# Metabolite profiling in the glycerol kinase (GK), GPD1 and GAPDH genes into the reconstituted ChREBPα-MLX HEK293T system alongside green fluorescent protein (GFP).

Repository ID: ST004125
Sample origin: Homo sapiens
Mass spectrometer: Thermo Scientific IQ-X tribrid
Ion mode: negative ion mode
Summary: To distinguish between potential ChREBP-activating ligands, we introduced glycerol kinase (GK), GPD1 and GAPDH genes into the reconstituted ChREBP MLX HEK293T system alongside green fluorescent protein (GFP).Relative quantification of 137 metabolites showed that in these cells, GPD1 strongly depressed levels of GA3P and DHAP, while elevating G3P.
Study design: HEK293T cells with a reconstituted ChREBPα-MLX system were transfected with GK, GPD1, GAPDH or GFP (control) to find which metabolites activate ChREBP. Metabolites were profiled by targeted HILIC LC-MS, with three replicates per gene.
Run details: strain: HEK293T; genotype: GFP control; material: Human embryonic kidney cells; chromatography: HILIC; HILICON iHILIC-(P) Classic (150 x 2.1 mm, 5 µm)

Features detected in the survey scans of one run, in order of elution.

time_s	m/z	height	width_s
98	114.902	4.1e4	32
98	270.812	4.0e4	91
98	277.129	3.9e4	13
98	345.155	3.9e4	13
98	329.124	3.9e4	12
98	267.053	3.7e4	13
98	165.092	3.7e4	16
98	289.093	3.7e4	9
98	225.090	3.7e4	9
98	154.087	3.7e4	13
98	239.140	3.4e4	74
98	109.066	3.3e4	27
98	343.140	3.2e4	24
98	371.171	3.1e4	19
98	121.066	2.9e4	27
98	140.072	2.8e4	24
98	116.035	2.7e4	7
98	193.050	2.4e4	15
98	341.124	2.2e4	12
98	333.156	1.9e4	7
98	345.192	1.8e4	18
99	183.066	1.9e5	18
99	153.092	1.6e5	10
99	163.076	1.1e5	7
99	285.207	1.0e5	9
99	219.124	8.4e4	7
99	142.100	7.9e4	10
99	151.113	1.7e4	10
100	663.291	1.9e5	9
100	197.082	1.6e5	13
100	123.045	1.2e5	9
100	204.033	9.4e4	7
100	302.107	7.8e4	7
100	160.044	6.5e4	7
100	448.307	5.6e4	6
100	229.155	5.4e4	6
100	358.198	5.4e4	6
100	569.273	5.2e4	6
100	139.007	4.7e4	7
100	330.203	4.4e4	6
102	155.071	1.5e5	25
102	141.092	9.4e4	18
102	103.004	8.5e4	6
102	164.035	7.9e4	4
102	844.570	7.5e4	7
102	149.061	7.1e4	10
102	228.160	6.9e4	6
102	259.082	6.4e4	22
102	804.575	5.6e4	9
102	167.035	5.5e4	9
102	235.118	5.5e4	12
102	286.177	5.4e4	6
102	271.191	4.6e4	12
102	842.554	4.3e4	6
102	868.570	3.8e4	6
102	673.479	3.8e4	7
102	170.082	3.7e4	12
102	233.139	3.6e4	6
102	245.067	3.1e4	16
102	330.135	3.1e4	7
102	260.122	3.0e4	16
102	274.138	2.7e4	28
102	238.108	2.5e4	27
102	154.051	2.5e4	6
102	832.570	2.3e4	6
102	299.161	2.0e4	10
103	206.049	1.3e5	7
103	125.097	9.4e4	13
103	778.560	7.0e4	9
103	699.496	5.0e4	7
103	806.591	4.4e4	9
103	806.554	4.4e4	7
103	326.208	3.8e4	7
103	801.575	3.7e4	7
103	245.176	3.4e4	16
103	758.569	2.2e4	7
103	209.118	2.1e4	22
103	162.982	1.8e4	48
103	181.051	1.7e4	9
105	187.061	1.8e5	10
105	764.508	1.7e5	7
105	205.108	1.6e5	7
105	766.522	1.4e5	7
105	217.072	1.3e5	19
105	158.118	1.3e5	6
105	790.523	1.1e5	7
105	189.077	9.1e4	42
105	253.108	8.6e4	10
105	130.087	7.3e4	13
105	317.125	6.9e4	15
105	123.081	6.7e4	13
105	147.045	6.2e4	4
105	224.090	6.0e4	4
105	141.056	5.9e4	15
105	671.465	5.4e4	7
105	285.171	4.2e4	27
105	191.092	4.2e4	12
105	773.544	4.1e4	7
105	645.449	3.6e4	6
105	730.538	3.5e4	6
105	295.155	2.0e4	10
105	417.213	2.0e4	6
105	251.129	1.9e4	9
106	291.145	1.4e5	9
106	87.045	1.1e5	12
106	738.492	1.1e5	6
106	315.181	7.4e4	19
106	83.050	6.7e4	10
106	206.082	5.3e4	10
106	243.135	4.3e4	6
106	151.076	4.0e4	27
106	635.260	3.8e4	7
106	357.192	3.7e4	25
106	158.028	3.6e4	15
106	287.186	3.1e4	12
108	99.045	1.8e5	19
108	210.044	1.6e5	6
108	185.045	1.1e5	13
108	249.124	5.7e4	6
108	314.172	5.1e4	6
108	137.061	4.3e4	19
108	159.030	3.3e4	9
108	232.091	3.0e4	25
108	344.182	2.8e4	6
108	237.113	2.4e4	22
108	512.272	2.2e4	6
108	177.077	2.1e4	6
108	179.071	1.9e4	27
108	242.103	1.7e4	6
109	243.124	1.8e5	10
109	176.021	1.5e5	7
109	172.098	1.2e5	6
109	464.314	9.0e4	6
109	123.902	7.5e4	16
109	153.056	6.6e4	13
109	375.031	6.3e4	4
109	161.045	5.3e4	9
109	257.120	4.6e4	13
109	116.934	3.3e4	18
109	95.050	3.2e4	18
109	330.149	2.8e4	7
109	330.174	2.5e4	6
109	138.020	2.5e4	9
109	317.197	2.3e4	13
109	135.081	2.2e4	21
109	119.035	1.8e4	61
109	308.187	1.4e4	19
111	259.155	1.7e5	9
111	462.299	1.4e5	6
111	161.082	1.1e5	9
111	415.067	1.0e5	6
111	265.148	9.3e4	30
111	329.160	6.9e4	9
111	114.936	6.7e4	18
111	524.278	6.6e4	7
111	301.166	5.7e4	24
111	257.176	5.6e4	9
111	129.019	4.8e4	10
111	391.005	4.7e4	6
111	128.084	3.8e4	6
111	526.293	3.6e4	4
111	132.868	3.6e4	19
111	130.931	3.6e4	19
111	125.900	3.2e4	18
111	184.098	3.0e4	10
111	134.865	2.3e4	19
111	200.093	2.2e4	7
111	141.019	2.1e4	15
111	303.181	1.9e4	12
111	132.929	1.6e4	13
111	83.014	1.6e4	15
111	148.040	1.5e4	13
112	480.309	2.1e5	6
112	152.986	1.8e5	6
112	83.991	1.6e5	7
112	500.278	1.6e5	7
112	763.560	1.3e5	7
112	74.025	1.2e5	10
112	761.545	8.5e4	6
112	219.124	7.7e4	7
112	137.028	7.6e4	4
112	250.072	7.2e4	10
112	158.046	5.4e4	10
112	151.040	4.7e4	12
112	155.035	3.9e4	4
112	183.033	3.9e4	9
112	616.471	3.5e4	6
112	735.528	3.5e4	6
112	86.025	2.7e4	16
112	614.455	2.5e4	6
112	207.066	2.3e4	9
112	88.012	2.1e4	7
114	113.061	2.2e5	16
114	113.024	1.4e5	9
114	275.104	1.2e5	7
114	184.061	9.1e4	9
114	103.004	8.9e4	9
114	300.156	8.4e4	6
114	114.020	5.9e4	12
114	150.056	4.7e4	6
